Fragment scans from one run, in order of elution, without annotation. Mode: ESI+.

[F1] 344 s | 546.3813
- 175.1307:89
- 230.9531:81
- 240.8894:96
- 247.8416:78
- 301.8336:85
- 313.2024:78
- 327.2115:100
- 371.2464:78
- 463.2183:85
- 503.3176:100

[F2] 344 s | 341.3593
- 105.0322:39
- 115.0839:20
- 151.1148:22
- 163.0757:100
- 214.1163:29
- 229.9241:21
- 296.2949:78
- 303.1927:21
- 317.1769:21
- 339.2144:32

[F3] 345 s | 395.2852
- 183.1388:5
- 195.1250:5
- 201.0729:5
- 237.2162:6
- 255.2314:6
- 296.2927:100
- 339.2524:81
- 347.1896:5
- 348.1877:6
- 376.1700:5

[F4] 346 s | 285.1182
- 105.0325:60
- 117.0888:10
- 125.0928:14
- 153.1261:13
- 163.0753:100
- 163.1512:11
- 164.0778:30
- 211.9804:10
- 251.1977:14
- 283.1486:12

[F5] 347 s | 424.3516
- 93.0697:57
- 105.0353:66
- 105.0700:63
- 141.1130:100
- 163.0742:66
- 165.1595:60
- 173.0959:63
- 195.0044:77
- 255.1582:60
- 391.2445:60

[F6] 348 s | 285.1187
- 91.0572:9
- 105.0334:46
- 106.0349:12
- 109.1001:9
- 125.0966:13
- 163.0747:100
- 164.0757:22
- 215.1971:10
- 223.2058:10
- 247.2401:10

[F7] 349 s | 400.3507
- 117.0695:11
- 163.1041:11
- 211.2401:17
- 237.2224:11
- 296.2966:44
- 297.2934:15
- 339.2529:29
- 341.2679:69
- 342.2678:27
- 398.3249:100

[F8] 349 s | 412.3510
- 121.0982:25
- 131.9851:27
- 144.1008:25
- 237.1457:28
- 251.2335:40
- 269.2448:25
- 323.2390:33
- 353.2685:100
- 354.2658:48
- 370.2168:27

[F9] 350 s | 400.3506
- 129.0751:10
- 137.9835:10
- 296.2916:31
- 317.9209:11
- 339.2477:25
- 340.2631:14
- 341.2659:99
- 342.2728:15
- 342.2791:18
- 398.3263:100

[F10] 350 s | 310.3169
- 123.1128:24
- 135.0427:28
- 141.9656:31
- 240.1003:29
- 249.1110:26
- 262.9608:28
- 264.9149:25
- 277.1490:30
- 280.2982:100
- 292.3001:61

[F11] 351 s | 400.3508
- 95.0848:15
- 127.0730:20
- 255.2377:16
- 296.2918:50
- 303.1338:18
- 321.9214:18
- 339.2487:35
- 341.2673:100
- 342.2732:41
- 398.3247:72

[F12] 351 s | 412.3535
- 107.0849:27
- 251.2304:26
- 312.7487:28
- 349.1083:25
- 351.2587:31
- 353.2723:100
- 354.2820:28
- 377.3121:27
- 394.3417:28
- 410.3347:31

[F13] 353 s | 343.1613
- 105.0323:25
- 106.0361:5
- 138.0885:5
- 163.0749:100
- 164.0761:13
- 323.1961:4
- 324.3277:5
- 341.2386:14
- 341.2740:7
- 341.3521:11

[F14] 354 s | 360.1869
- 105.0328:20
- 123.0431:3
- 163.0757:100
- 164.0799:13
- 227.0930:2
- 342.3333:3
- 358.2637:3

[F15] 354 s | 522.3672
- 125.0000:12
- 125.9995:4
- 163.0722:4
- 184.0734:100
- 185.0741:12
- 186.0696:4
- 209.1446:5
- 229.1992:4
- 354.1337:5
- 365.1301:5

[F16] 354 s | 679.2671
- 241.1735:8
- 337.1048:100
- 337.1837:8
- 338.1056:22
- 357.3135:8
- 365.1348:67
- 366.1318:16
- 366.1959:9
- 536.7008:8
- 630.8823:11

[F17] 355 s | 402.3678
- 102.0916:7
- 113.0942:8
- 163.0748:14
- 165.0855:7
- 225.0544:7
- 232.1664:10
- 283.2643:32
- 284.2691:11
- 341.2680:18
- 400.3409:100

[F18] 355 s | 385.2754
- 105.0334:13
- 107.0849:12
- 138.0880:43
- 139.0974:11
- 163.0756:12
- 172.1329:11
- 196.0916:100
- 198.1026:11
- 281.0518:18
- 342.2333:11

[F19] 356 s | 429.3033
- 141.0882:38
- 182.1174:59
- 196.0907:31
- 229.9997:22
- 310.1596:23
- 323.3088:100
- 327.2443:25
- 352.1613:27
- 357.2198:23
- 383.7076:26

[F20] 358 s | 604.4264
- 107.0911:28
- 256.2979:24
- 337.2350:25
- 337.2678:25
- 339.1654:29
- 391.7327:27
- 493.8812:27
- 561.3596:100
- 562.3635:46
- 563.3663:33

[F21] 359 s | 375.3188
- 163.0761:7
- 247.2423:29
- 265.2514:100
- 266.2569:8
- 339.2853:50
- 340.2909:14
- 341.2988:15
- 355.1429:10
- 357.2958:18
- 358.3079:8

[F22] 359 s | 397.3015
- 117.0717:49
- 166.1678:55
- 187.0499:47
- 208.9205:55
- 255.1976:47
- 321.2227:49
- 339.2590:100
- 344.7018:49
- 379.4005:47
- 395.2508:59

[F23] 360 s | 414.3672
- 139.0739:2
- 171.1118:2
- 251.2379:6
- 252.2405:5
- 253.2490:2
- 269.2440:5
- 353.2664:23
- 354.2638:9
- 355.2805:11
- 412.3411:100

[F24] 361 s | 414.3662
- 160.0915:6
- 251.2398:5
- 252.2409:6
- 269.2427:7
- 353.2657:39
- 354.2680:8
- 355.1483:6
- 389.1239:5
- 412.3398:100
- 412.7458:4

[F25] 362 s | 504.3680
- 162.0217:44
- 163.0754:100
- 216.0349:43
- 292.0394:41
- 348.1024:43
- 362.1212:85
- 445.2072:52
- 464.0405:65
- 485.3167:44
- 502.3516:46

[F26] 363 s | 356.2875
- 105.0331:59
- 123.0453:3
- 163.0748:100
- 165.0957:3
- 227.1295:14
- 230.0478:3
- 233.0488:3
- 236.0877:3
- 283.1086:3
- 310.3065:3

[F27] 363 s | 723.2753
- 132.0468:4
- 177.1140:6
- 197.1314:4
- 308.7220:4
- 379.1504:5
- 381.1096:100
- 382.1134:34
- 383.1102:11
- 571.4207:5
- 721.4590:7

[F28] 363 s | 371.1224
- 105.0330:46
- 163.0750:100
- 165.0064:9
- 283.2612:9
- 309.0946:17
- 311.3101:10
- 337.2239:10
- 368.1403:10
- 369.1460:10
- 369.3464:12

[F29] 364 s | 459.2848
- 105.0327:10
- 107.0485:11
- 135.0802:23
- 163.0741:17
- 173.0955:10
- 191.1051:100
- 192.1106:15
- 235.1306:12
- 253.1453:12
- 323.1643:18

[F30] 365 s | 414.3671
- 105.0353:100
- 133.1020:62
- 309.6762:53
- 327.1288:58
- 329.1888:53
- 353.2613:53
- 355.2820:62
- 411.2549:90
- 412.3442:92
- 412.7561:60

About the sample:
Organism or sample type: Homo sapiens
Mass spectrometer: maXis
Preparation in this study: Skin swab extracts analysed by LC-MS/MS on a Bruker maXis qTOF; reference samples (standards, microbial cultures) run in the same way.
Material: skin swab
Dataset: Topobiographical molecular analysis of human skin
